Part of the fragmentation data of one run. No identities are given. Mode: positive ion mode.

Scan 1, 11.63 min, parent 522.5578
107.9663	517
184.8909	884
188.1024	609
239.1000	551
270.2798	999
270.3103	563
306.8341	563
330.8463	792
353.2228	528
451.1995	586
503.3750	586
519.2858	586
519.3170	551
519.7847	609

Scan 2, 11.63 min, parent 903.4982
158.9641	123
226.9513	999
287.1252	87
352.9125	97
362.9254	139
430.9113	217
565.2397	141
566.8866	200
625.2673	165
634.8788	124
702.8743	131
770.8464	87
771.4902	91
771.8545	107

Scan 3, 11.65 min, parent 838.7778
158.9637	183
226.9513	999
227.9561	178
265.9673	106
294.9348	108
312.9671	95
362.9221	391
430.9093	351
446.8887	95
463.1669	97
566.8883	535
634.8764	249
702.8638	257
772.5005	122

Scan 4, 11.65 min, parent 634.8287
90.9778	93
158.9629	540
226.9512	999
252.8742	129
291.2292	82
362.9249	527
363.9256	119
401.9540	95
430.9148	535
431.9162	161
498.8956	256
569.3093	245
632.1132	127
633.1180	132

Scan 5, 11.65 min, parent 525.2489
184.8888	170
226.9584	118
237.0177	110
243.9454	108
267.0933	101
271.0724	97
320.9630	127
388.8548	161
455.3139	149
488.3347	108
522.2679	101
522.5952	999
523.2786	138
523.5960	444

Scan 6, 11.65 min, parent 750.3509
226.9519	83
430.9329	49
525.9169	40
666.4509	59
693.3449	53
694.3497	78
709.3775	999
710.3782	490
711.3799	432
712.3788	220
713.3986	71
746.8440	79
747.5388	46
747.8465	40

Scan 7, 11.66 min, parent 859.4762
129.9843	233
158.9630	243
226.9516	999
242.9301	247
243.9444	238
265.9613	462
362.9414	560
427.3565	243
430.9161	327
441.2934	458
482.0099	271
702.8597	238
855.7987	322
857.7961	266

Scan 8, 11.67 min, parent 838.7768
158.9627	222
161.9301	82
226.9516	999
227.9551	178
362.9218	151
430.9091	227
498.8960	86
566.8910	218
567.8836	118
634.8781	202
702.8630	368
704.8762	86
770.8448	96
772.4927	148

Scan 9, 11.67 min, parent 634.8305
158.9633	559
226.9507	999
265.9616	195
293.8943	108
300.2083	104
362.9240	676
363.9241	309
430.9095	628
483.3347	117
498.9019	129
569.3135	342
570.3109	123
598.8643	100
631.4313	111

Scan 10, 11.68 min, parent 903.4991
158.9624	170
226.9510	999
294.9336	141
362.9234	412
363.9333	165
430.9119	415
538.2487	214
566.8862	300
607.2673	159
626.2660	170
634.8906	254
702.8687	168
770.8489	132
838.8240	260

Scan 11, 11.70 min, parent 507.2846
139.1144	384
267.7180	361
370.7767	361
392.8959	492
422.2216	377
437.2312	653
441.3001	776
442.3001	630
459.2079	545
472.7793	377
504.5081	999
504.8098	369
505.2946	530
505.5019	392

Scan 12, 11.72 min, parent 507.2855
144.0769	322
158.9654	393
185.0989	329
265.9619	303
285.9177	342
305.1684	290
381.1819	303
406.7147	316
437.2400	935
441.2473	309
441.2948	870
469.3226	728
469.8015	322
504.5208	999

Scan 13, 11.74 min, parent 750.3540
226.9468	37
631.4193	17
653.3199	22
656.3214	14
693.3464	34
694.3478	27
695.3510	41
709.3791	999
710.3806	542
711.3773	677
712.3799	190
713.3841	51
746.8442	38
747.8508	26

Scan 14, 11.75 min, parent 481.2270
171.0594	322
174.9383	335
216.9208	269
217.1201	269
226.9460	427
246.0003	342
345.9028	250
359.8678	329
441.2929	999
442.2979	414
443.3004	250
478.7897	269
479.2819	657
479.3305	256

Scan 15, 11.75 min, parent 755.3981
158.9621	32
226.9512	48
265.9607	28
362.9254	33
430.9108	28
632.4255	29
694.3520	96
695.3445	72
697.3506	33
710.3796	237
711.3800	999
712.3818	441
713.3846	244
714.3931	33

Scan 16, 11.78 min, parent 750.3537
226.9487	12
270.9767	14
487.1778	12
631.4260	13
656.3225	14
693.3519	50
694.3549	20
695.3467	37
709.3798	999
710.3833	414
711.3785	485
711.5485	11
712.3815	232
713.3846	51

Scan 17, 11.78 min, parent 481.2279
107.9658	206
175.9479	206
210.1169	282
240.2633	220
254.2805	201
283.1788	230
287.1440	225
312.2029	215
441.2927	999
442.2860	440
446.2851	287
474.3156	206
478.7856	206
479.3320	249

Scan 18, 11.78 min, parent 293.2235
52.9355	46
129.9908	54
142.1227	91
158.1161	56
158.9640	999
159.9656	90
160.1329	474
161.1376	72
225.1123	56
226.9508	616
273.2189	181
275.2288	46
291.1379	113
291.1868	65

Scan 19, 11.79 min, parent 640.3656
147.0734	464
158.9605	587
232.9783	719
265.9672	999
283.2627	754
297.1056	447
300.9562	421
440.2700	543
520.5945	438
522.6306	421
569.3197	692
570.3126	587
636.9767	517
637.3890	614

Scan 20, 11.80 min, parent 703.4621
147.1140	249
158.9644	398
226.9509	999
289.0939	138
345.1586	461
362.9274	484
367.1290	131
401.2238	398
430.9133	809
498.8970	235
566.8876	509
591.3851	382
592.3914	145
701.3935	152

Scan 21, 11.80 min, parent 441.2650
127.0377	375
173.0849	402
226.9489	292
275.1063	319
352.8393	298
371.1664	285
381.2011	278
391.3145	326
406.2113	583
438.2360	999
438.4671	944
439.2455	555
439.3388	451
439.4692	562

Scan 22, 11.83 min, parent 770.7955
158.9658	490
226.9516	999
257.1382	89
362.9259	356
430.9150	612
431.9160	92
469.9250	154
498.9040	393
566.8905	206
634.8701	115
671.3286	94
703.5089	147
704.5159	102
705.5169	139

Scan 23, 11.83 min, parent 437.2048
127.0402	407
129.9886	398
184.8868	921
185.8920	795
214.2116	514
242.2385	378
289.1236	475
300.9597	718
307.1221	417
361.2587	417
373.1518	388
409.2658	407
434.2887	999
434.7220	543

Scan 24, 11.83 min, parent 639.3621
129.9852	428
226.9480	999
271.1472	373
390.8587	555
430.9176	468
441.2311	476
475.2176	412
501.8871	380
553.2991	468
569.3190	666
570.3109	500
595.4957	420
637.2985	373
637.3956	713

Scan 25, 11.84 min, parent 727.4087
150.1250	924
216.9227	526
229.9600	634
270.9769	569
294.9453	505
410.2527	494
456.8452	591
524.8241	752
657.4695	505
658.3696	849
685.3791	559
685.4305	999
700.0120	752
725.3519	871

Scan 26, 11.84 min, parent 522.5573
184.8916	567
185.8851	999
239.1420	752
254.2838	555
295.1162	666
320.8711	555
327.2100	567
353.9883	555
409.2175	592
431.3595	567
435.1992	567
455.3116	691
503.3033	937
517.3806	666

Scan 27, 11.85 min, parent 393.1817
122.0989	812
158.9633	375
211.0905	427
226.9497	999
257.0714	708
278.1487	385
323.1519	489
323.9536	468
325.0801	458
337.1293	437
354.2583	448
355.1541	416
390.3400	448
391.1652	531

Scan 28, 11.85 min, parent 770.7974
129.9887	106
226.9512	999
362.9237	271
430.9146	552
498.8973	219
566.8867	415
567.8943	174
615.1995	114
634.8754	369
635.8771	161
702.8663	207
703.5142	180
704.5081	195
767.6482	144

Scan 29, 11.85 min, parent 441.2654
129.9865	206
175.0308	227
214.2274	259
295.8315	238
307.1817	286
313.1323	254
315.7577	317
375.2385	238
399.2480	222
403.3699	222
438.2403	999
438.4659	370
439.2369	365
439.4609	386

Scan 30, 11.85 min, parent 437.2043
144.1035	543
165.0187	567
184.8896	690
231.1114	543
252.8835	493
261.1587	567
265.9625	543
303.1493	604
320.8558	838
368.7867	518
371.1619	567
402.7546	493
434.2791	506
435.2903	999

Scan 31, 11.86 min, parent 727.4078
150.1301	295
151.1583	279
158.9633	279
226.9503	392
252.8772	274
253.0639	269
270.9739	349
327.1312	269
327.2031	258
641.3444	349
657.3686	306
685.4328	999
725.4686	505
725.6359	301

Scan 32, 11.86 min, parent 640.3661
106.0659	522
226.9499	579
331.1746	511
345.1563	602
349.2163	500
360.3330	625
464.5251	511
483.3779	602
504.9326	500
507.2246	511
569.3065	999
571.3243	591
597.3647	534
637.3640	545

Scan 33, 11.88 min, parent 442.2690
126.1312	820
259.1171	928
271.1505	731
329.1891	856
345.2409	910
349.1824	767
351.1933	767
355.2811	910
373.1209	928
399.2315	731
406.7151	999
419.2289	874
439.2347	785
440.3077	785

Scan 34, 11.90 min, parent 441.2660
198.9502	271
203.1770	370
214.2121	253
265.0440	296
271.1531	296
285.9813	253
316.1102	395
326.2524	321
399.0001	253
422.1626	339
436.8020	259
438.4683	999
439.2372	858
439.4674	438

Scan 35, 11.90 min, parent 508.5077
129.9837	285
138.9331	262
141.1585	251
155.0679	279
245.9375	262
256.2565	580
284.2985	296
287.1570	285
327.1984	290
375.1987	419
422.2198	329
437.2399	603
441.2976	999
506.5195	257

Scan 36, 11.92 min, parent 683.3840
158.9681	999
226.9502	500
267.9955	306
285.0190	380
297.2450	346
300.0063	333
328.1486	326
346.9237	359
355.0658	326
418.9826	306
475.0202	366
551.3869	333
613.3391	926
681.3237	353

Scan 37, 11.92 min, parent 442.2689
129.9857	614
184.9061	600
243.2046	614
275.1135	999
355.1595	614
368.9528	628
374.7701	714
399.2536	614
401.2761	657
402.2932	657
410.2509	628
439.2348	614
439.3334	699
439.9175	699

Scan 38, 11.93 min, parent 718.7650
158.9633	545
216.9171	293
226.9499	999
265.9545	396
293.9981	362
311.9344	316
362.9244	591
430.9052	442
447.8959	511
586.5889	333
686.9814	316
715.4191	557
715.9512	321
716.7986	362

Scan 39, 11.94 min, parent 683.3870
122.0988	198
222.0793	226
226.9497	999
275.0198	183
341.0152	205
362.9243	198
388.8335	183
403.2158	190
410.8799	198
431.0683	291
613.3472	309
643.7521	262
670.7740	201
681.4119	392

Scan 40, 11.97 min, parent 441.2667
129.9858	322
135.0851	368
140.0469	283
159.0728	276
207.9096	401
308.9579	276
311.2988	309
315.1009	315
357.1464	296
375.2636	420
403.1760	329
438.2335	933
438.5022	348
439.2374	999

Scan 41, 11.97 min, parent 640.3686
79.9497	484
108.0803	505
192.8837	505
197.9827	575
214.1157	514
226.9534	747
341.2321	535
362.9252	676
396.1664	474
459.2923	505
520.5836	999
569.3130	656
638.2206	505
638.5849	484

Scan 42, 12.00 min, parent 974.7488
129.9890	152
226.9511	999
273.7768	122
294.9379	258
301.0031	122
362.9265	403
430.9141	165
566.8831	222
634.8799	140
702.8668	238
704.8763	120
736.8832	122
770.8422	306
838.8348	211

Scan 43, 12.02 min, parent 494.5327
184.8925	265
226.9509	999
242.2846	753
243.2978	261
270.3103	290
294.9403	270
362.9266	352
376.2428	304
453.8195	246
455.3133	362
456.3044	275
489.8029	241
491.3043	352
492.2990	632

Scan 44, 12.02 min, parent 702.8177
158.9638	353
192.1407	66
226.9502	689
289.0964	122
294.9421	96
298.9781	66
345.1575	118
362.9253	173
430.9131	999
431.9216	91
495.2639	67
498.9015	86
566.8900	200
591.3868	81

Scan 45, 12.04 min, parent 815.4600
122.0913	626
150.1249	653
158.9639	933
214.1004	680
226.9539	933
265.9554	599
270.9789	680
362.9211	573
456.3062	586
465.2378	653
541.1211	626
542.9326	999
611.9560	733
738.6871	599

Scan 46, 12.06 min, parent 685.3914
129.9876	37
226.9489	133
275.0585	50
362.9294	57
419.2299	39
447.8946	64
498.9065	46
614.3366	59
618.5822	48
629.0967	42
665.4645	57
674.4445	38
683.4314	999
683.5081	44

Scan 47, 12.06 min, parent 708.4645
129.9876	76
226.9527	99
362.9194	104
439.2027	134
440.2059	74
495.2636	999
496.2660	241
497.2720	133
551.3279	686
552.3265	122
607.3863	176
663.4506	603
664.4547	475
665.4576	132

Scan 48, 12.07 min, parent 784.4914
107.0722	62
107.0962	50
122.0958	999
123.0980	135
129.9908	51
189.0798	50
226.9473	114
275.1047	42
325.0764	42
430.9139	38
515.9044	39
663.4617	52
781.5055	61
781.7305	51

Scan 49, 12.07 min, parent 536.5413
158.9619	540
197.9745	333
226.9491	360
227.9559	373
254.2883	360
265.9618	506
266.2849	313
266.9757	366
284.2951	999
306.3147	373
330.2562	340
423.2119	373
450.5011	353
493.0069	346

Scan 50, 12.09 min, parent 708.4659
226.9504	41
439.2029	268
440.2057	61
441.2074	39
495.2658	999
496.2680	325
497.2741	91
551.3282	432
552.3325	217
607.3875	175
608.3917	114
663.4531	622
664.4551	278
665.4563	89

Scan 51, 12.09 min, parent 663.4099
158.9647	377
226.9501	184
362.9241	182
383.1405	217
430.9099	302
439.2025	940
440.2040	320
495.2646	999
496.2689	466
497.2720	203
551.3253	310
552.3286	239
607.3881	730
608.3970	180

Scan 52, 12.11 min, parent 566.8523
90.9776	99
145.1046	106
158.9638	409
179.1146	84
226.9512	999
226.9845	92
227.9584	90
294.9387	183
302.9693	92
362.9235	754
430.9093	422
465.5113	90
563.3401	89
565.3483	99

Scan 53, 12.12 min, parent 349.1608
227.9674	999
251.7333	754
290.1841	754
347.1443	716
347.1777	754

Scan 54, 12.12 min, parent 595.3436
156.0744	248
158.9632	371
171.0683	230
184.8916	248
197.9732	234
226.9513	367
283.2638	221
320.8672	354
362.9190	230
430.9135	318
525.2882	999
526.2922	393
527.2898	234
593.3705	362

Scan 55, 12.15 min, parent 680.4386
226.9505	72
439.2039	170
440.2105	79
495.2641	846
496.2661	425
497.2668	75
551.3292	310
552.3265	126
607.3884	129
608.3965	133
663.4531	999
664.4518	470
665.4573	154
666.4708	52

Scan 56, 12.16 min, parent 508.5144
230.2533	158
232.1277	198
246.9288	178
256.2624	874
257.2715	178
284.2935	999
298.3058	165
437.2369	211
438.2533	171
441.2990	435
456.8275	201
503.3539	175
505.5400	162
506.3092	168

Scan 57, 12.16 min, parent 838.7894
158.9643	103
173.0780	999
174.0819	196
175.1225	92
226.9504	500
294.9402	90
362.9260	142
430.9119	130
566.8870	215
634.8661	97
635.8913	85
685.4279	106
702.8647	117
771.4869	134

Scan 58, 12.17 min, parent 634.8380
122.1040	119
158.9648	549
226.8089	140
226.9513	999
265.9615	119
283.2831	140
294.9402	351
362.9250	731
430.9113	979
431.9151	295
432.9194	137
569.3107	277
570.3235	189
630.2865	126

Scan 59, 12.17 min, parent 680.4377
226.9515	64
383.1397	88
439.1995	389
440.2064	81
495.2648	734
496.2691	238
551.3293	270
552.3281	154
607.3884	118
613.3408	61
663.4526	999
664.4567	594
665.4548	210
666.4690	84

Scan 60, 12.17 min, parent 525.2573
184.8900	387
218.9191	234
226.9618	224
236.2402	245
252.0142	229
277.1175	245
305.1689	357
321.8722	234
388.8585	377
455.3143	398
509.3690	245
522.5934	999
523.2739	362
523.5996	464

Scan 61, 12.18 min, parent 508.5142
165.0125	181
226.9496	177
256.2613	983
256.3061	191
257.2637	568
268.3008	181
284.2915	999
285.2937	283
304.9731	223
326.3372	184
437.2371	322
441.2936	184
506.3151	217
506.5308	217

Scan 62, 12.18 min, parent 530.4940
90.9888	151
158.9658	213
211.1282	180
226.9494	999
259.9251	148
265.9656	159
375.2491	162
392.9498	159
463.2205	195
483.2666	148
505.1989	151
527.2824	224
528.4454	148
528.5436	332

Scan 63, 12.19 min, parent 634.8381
133.0312	137
155.1457	147
158.9650	505
216.9360	131
226.9514	999
227.9508	158
265.9614	237
362.9262	736
423.3328	134
430.9123	786
514.3237	147
566.8970	152
569.3172	310
595.4947	187

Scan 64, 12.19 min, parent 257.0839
135.1164	660
136.0757	981
187.1276	829
189.0871	905
197.1086	848
211.0964	792
237.1738	660
239.1560	999
255.0620	679
255.1229	660
255.1872	962

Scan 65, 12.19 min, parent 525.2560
158.9586	188
185.8775	172
189.0844	191
197.9784	230
252.1087	226
342.1564	172
348.1342	188
391.4011	222
393.2048	172
455.3029	256
522.1818	176
522.5936	999
523.1774	176
523.5991	375

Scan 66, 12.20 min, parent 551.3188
129.9848	95
130.1618	111
155.0639	95
158.9637	107
226.9556	119
256.2588	89
262.1048	105
296.3309	97
403.0969	95
481.2561	291
482.2602	146
484.2820	115
508.5432	999
509.5440	368

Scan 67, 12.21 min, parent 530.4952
158.9614	344
174.9335	122
226.9506	999
256.9657	147
259.9152	113
265.9584	181
289.1604	125
294.3028	125
328.9286	120
363.1563	113
393.2148	113
427.2103	127
528.2874	147
528.5467	150

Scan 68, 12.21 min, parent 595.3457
226.9485	972
294.9371	254
430.9198	351
442.4007	308
458.8533	281
525.2820	999
526.2839	324
547.3385	270
553.4476	265
558.5513	346
561.8751	303
592.5463	281
593.2343	259
593.5251	313

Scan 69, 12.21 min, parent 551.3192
177.1222	70
215.0903	85
226.9463	72
256.2594	70
284.2948	98
312.3256	81
465.2439	71
469.1966	77
481.2619	151
482.2614	60
508.5422	999
509.5431	263
510.5491	90
548.8666	61

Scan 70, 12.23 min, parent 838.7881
158.9606	156
173.0778	360
226.9496	999
265.9609	129
362.9290	316
363.9252	136
430.9127	534
431.9142	111
498.9003	215
566.8896	638
634.8754	278
702.8647	696
770.8541	186
771.4802	222

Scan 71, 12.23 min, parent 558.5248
158.9663	952
209.0427	564
216.9211	717
272.1572	599
352.8876	646
411.3203	776
419.8472	552
471.3154	576
510.5527	752
529.3145	929
555.3096	823
556.3164	764
556.3699	552
556.5792	999

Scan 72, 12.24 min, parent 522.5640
187.0103	736
209.0283	694
254.2457	583
300.9628	999
320.8615	583
329.1921	652
344.2352	652
388.8629	902
403.2404	583
406.2469	694
492.3020	805
492.9026	721
505.5160	583
517.6093	569

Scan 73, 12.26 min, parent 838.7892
158.9636	112
179.1200	62
226.9516	999
265.9657	86
362.9220	92
430.9171	182
498.8999	97
566.8898	371
634.8911	91
702.8674	269
703.8519	69
770.8486	103
771.4847	129
772.4882	84

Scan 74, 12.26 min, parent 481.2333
170.1197	494
209.1211	483
216.7854	494
221.1539	415
241.2709	494
242.9211	404
271.1316	415
276.1614	438
311.0163	460
411.2329	538
441.2952	999
477.4802	426
479.1819	438
479.2472	842

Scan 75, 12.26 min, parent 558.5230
226.9504	633
320.1400	437
353.9326	419
368.1645	393
446.8878	393
469.2241	393
469.9227	401
484.2176	473
507.5062	401
510.5399	972
525.4730	393
529.3346	393
555.3606	428
556.3120	999

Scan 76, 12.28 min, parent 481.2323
158.9648	195
209.0407	162
308.2050	203
413.2575	166
413.2899	224
433.3502	186
440.9598	257
441.2983	999
442.3008	303
443.3030	166
446.2869	236
472.2511	215
479.2481	170
479.3411	195

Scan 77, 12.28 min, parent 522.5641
184.8905	608
252.8716	999
254.2802	651
257.1041	680
270.3129	666
298.3564	666
300.0603	608
371.1601	695
386.2465	666
395.2463	608
456.8413	622
477.2850	651
519.8369	622
520.3015	651

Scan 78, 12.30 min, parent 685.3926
129.9874	51
150.1282	76
158.9658	58
176.1390	50
185.1353	57
226.9520	213
267.1683	51
362.9112	50
429.0894	66
430.9215	70
554.2288	59
683.4315	999
683.5535	60
683.6202	59

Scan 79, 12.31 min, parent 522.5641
209.0405	566
230.9305	511
235.0584	511
265.1555	544
270.2814	522
294.9391	788
347.9828	666
439.3437	511
485.2909	511
485.3654	566
519.8046	577
519.8470	621
520.5477	999
520.8486	732

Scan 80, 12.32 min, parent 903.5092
135.0011	63
158.9630	194
226.9514	999
252.8784	57
283.2596	72
362.9260	279
366.1469	58
430.9112	241
566.8896	73
634.8682	150
702.8681	176
770.8383	109
838.8400	66
901.6124	60

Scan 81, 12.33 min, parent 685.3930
122.0979	62
150.1265	91
158.9654	124
226.9503	158
244.9326	71
265.9734	90
362.9225	91
430.9068	85
447.9119	67
566.8708	75
566.9039	94
682.4500	101
683.4348	999
683.5601	64

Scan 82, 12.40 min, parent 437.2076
226.2502	806
237.9698	757
300.9651	741
303.9899	709
314.3605	741
320.8503	677
361.1358	790
370.1844	854
372.9654	725
394.2908	806
404.7234	999
406.2100	709
420.3318	693
434.3050	709

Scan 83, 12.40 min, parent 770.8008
158.9631	287
226.9519	999
227.9521	70
228.9626	77
265.9628	114
292.9616	104
362.9276	216
393.2010	68
397.2242	68
430.9136	282
498.9057	544
499.9022	109
566.8884	321
634.8774	274

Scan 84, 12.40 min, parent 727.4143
158.9627	285
226.9542	164
338.1327	104
349.1807	119
362.9438	119
456.8429	134
527.0091	108
641.3506	104
658.3757	142
685.4336	999
686.4380	332
687.4379	145
725.4570	119
725.4931	196

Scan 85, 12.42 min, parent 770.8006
129.9897	65
158.9635	321
226.9516	999
228.9531	94
362.9281	295
375.2013	65
430.9106	498
431.9130	120
498.9004	380
566.8863	212
634.8755	172
686.9388	66
702.4003	69
702.8546	141

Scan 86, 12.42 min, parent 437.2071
233.9802	948
240.2621	741
268.2992	672
293.1726	689
301.9807	706
320.8648	758
323.2999	672
357.3074	879
359.8434	655
388.8487	689
399.9970	741
406.2177	999
434.2383	913
435.2916	758

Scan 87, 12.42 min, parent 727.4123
158.9615	408
226.9496	659
242.9220	238
270.9786	208
398.8297	200
420.8956	208
441.2954	213
524.8410	259
657.3600	196
685.4340	999
686.4376	570
687.4364	238
695.4193	191
713.9869	191

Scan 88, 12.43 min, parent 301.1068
108.0831	784
135.0062	862
157.0885	784
169.1355	784
184.8861	764
217.8880	725
221.9841	999
253.8795	960
263.1933	823
283.1708	901
299.0761	705
299.1449	921
299.1871	921
299.2361	862

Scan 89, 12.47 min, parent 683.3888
150.1283	327
158.9648	159
226.9512	999
362.9270	438
379.9155	194
430.9137	529
447.9015	173
498.9019	238
566.8871	245
613.3428	700
614.3384	165
634.8733	123
663.4537	143
681.4187	399

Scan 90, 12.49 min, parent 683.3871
150.1253	567
151.1376	479
189.0854	416
209.0411	368
226.9511	999
265.9670	807
280.9947	392
286.3100	448
346.7784	416
362.9215	576
395.0845	392
430.9129	535
447.8951	400
613.3417	488

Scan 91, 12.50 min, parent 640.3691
109.0804	438
158.9680	421
197.9794	561
226.9519	587
232.9830	500
283.2608	614
301.8940	421
309.2862	447
332.0708	429
415.2469	429
569.3134	999
634.8903	456
638.3598	429
638.6030	508

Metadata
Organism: Cyanobacteria
Mass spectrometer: maXis
Preparation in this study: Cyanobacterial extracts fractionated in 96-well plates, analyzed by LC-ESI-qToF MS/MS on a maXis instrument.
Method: LC-ESI-qToF MS/MS, maXis
Study: Cyanobacteria
